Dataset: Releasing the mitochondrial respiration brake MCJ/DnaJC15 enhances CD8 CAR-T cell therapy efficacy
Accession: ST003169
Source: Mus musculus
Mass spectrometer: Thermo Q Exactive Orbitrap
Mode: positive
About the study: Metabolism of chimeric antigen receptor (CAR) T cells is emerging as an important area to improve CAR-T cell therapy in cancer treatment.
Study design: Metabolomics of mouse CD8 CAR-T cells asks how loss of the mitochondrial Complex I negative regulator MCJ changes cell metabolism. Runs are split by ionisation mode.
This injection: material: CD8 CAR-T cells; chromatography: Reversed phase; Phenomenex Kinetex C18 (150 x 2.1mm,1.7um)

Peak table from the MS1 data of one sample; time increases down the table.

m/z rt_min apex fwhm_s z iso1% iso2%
512.298 2.07 1.0e5 4 - - -
606.377 2.07 7.8e4 14 - - -
281.175 2.07 7.5e4 6 - - -
207.138 2.07 7.3e4 5 - - -
882.495 2.07 6.8e4 8 - - -
728.450 2.07 6.1e4 8 - - -
806.059 2.07 6.1e4 2 - - -
279.217 2.07 5.8e4 2 - - -
155.143 2.07 5.0e4 4 - - -
163.075 2.07 9.8e5 3 1 10 -
432.311 2.07 3.9e5 3 1 22 -
414.300 2.07 1.5e5 3 - - -
552.330 2.07 1.3e5 6 - - -
69.070 2.07 1.0e5 4 - - -
136.022 2.07 9.9e4 3 - - -
581.365 2.07 9.9e4 14 - - -
272.222 2.07 9.2e4 3 - - -
706.595 2.07 7.3e4 1 - - -
290.211 2.07 7.3e4 4 - - -
143.143 2.07 5.3e4 2 - - -
650.440 2.07 2.4e5 12 1 41 -
269.139 2.07 1.5e5 4 - - -
769.592 2.07 1.1e5 13 - - -
397.325 2.07 1.1e5 15 - - -
834.586 2.07 6.2e4 12 - - -
79.029 2.07 5.1e4 2 - - -
732.555 2.08 7.8e5 14 - - -
250.178 2.08 1.8e5 3 - - -
783.525 2.08 1.7e5 16 - - -
324.202 2.08 1.6e5 2 - - -
728.560 2.08 1.4e5 16 - - -
789.621 2.08 1.3e5 15 - - -
193.159 2.08 1.1e5 5 - - -
792.590 2.08 8.4e4 12 - - -
336.290 2.08 6.5e4 2 - - -
393.330 2.08 5.8e4 11 - - -
800.580 2.08 5.7e4 9 - - -
703.544 2.08 5.5e4 6 - - -
285.204 2.08 5.0e4 2 - - -
158.986 2.08 4.6e4 2 - - -
178.991 2.08 4.5e4 5 - - -
211.169 2.08 1.1e5 6 - - -
157.122 2.08 1.1e5 5 - - -
576.330 2.08 9.0e4 9 - - -
428.316 2.08 9.0e4 4 - - -
752.559 2.08 5.8e4 18 - - -
870.549 2.08 5.7e4 8 - - -
267.196 2.08 5.5e4 12 - - -
856.568 2.08 4.8e4 7 - - -
398.842 2.08 4.8e4 4 - - -
407.756 2.08 4.7e4 2 - - -
791.561 2.09 4.1e5 15 1 28 -
768.589 2.09 2.0e5 15 - - -
213.147 2.09 1.8e5 6 - - -
255.159 2.09 1.5e5 3 - - -
832.587 2.09 1.3e5 8 - - -
774.566 2.09 1.3e5 14 - - -
494.288 2.09 1.1e5 4 - - -
191.164 2.09 9.6e4 2 - - -
812.616 2.09 9.5e4 13 - - -
757.623 2.09 9.2e4 11 - - -
240.196 2.09 7.9e4 3 - - -
795.610 2.09 6.2e4 5 - - -
366.249 2.09 5.2e4 4 - - -
403.175 2.09 4.4e4 2 - - -
342.373 2.09 4.2e4 5 - - -
776.560 2.09 1.2e6 26 1 51 16
768.555 2.09 1.2e6 22 1 51 -
787.605 2.09 7.9e5 16 1 33 -
734.571 2.09 7.6e5 15 - - -
450.322 2.09 5.6e5 3 1 29 -
352.291 2.09 4.8e5 16 - - -
705.581 2.09 4.3e5 14 - - -
580.361 2.09 3.5e5 14 - - -
766.575 2.09 2.7e5 16 1 59 -
87.176 2.09 2.5e5 16 - - -
816.576 2.09 2.4e5 12 1 51 -
84.286 2.09 2.4e5 16 - - -
595.380 2.09 1.9e5 15 - - -
89.843 2.09 1.8e5 18 - - -
770.607 2.09 1.7e5 15 1 59 -
297.170 2.09 1.3e5 3 - - -
570.356 2.09 1.3e5 8 - - -
291.217 2.09 1.2e5 3 - - -
195.644 2.09 1.1e5 18 - - -
84.398 2.09 1.0e5 15 - - -
787.669 2.09 1.0e5 14 - - -
84.510 2.09 1.0e5 15 - - -
385.347 2.09 8.9e4 14 - - -
786.656 2.09 8.8e4 14 - - -
223.169 2.09 8.6e4 7 - - -
736.576 2.09 8.4e4 12 - - -
720.555 2.09 7.7e4 10 - - -
89.955 2.09 7.6e4 17 - - -
729.563 2.09 7.5e4 12 - - -
700.528 2.09 7.4e4 11 - - -
840.575 2.09 7.4e4 12 - - -
89.619 2.09 7.4e4 11 - - -
764.523 2.09 6.3e4 8 - - -
175.148 2.09 6.2e4 3 - - -
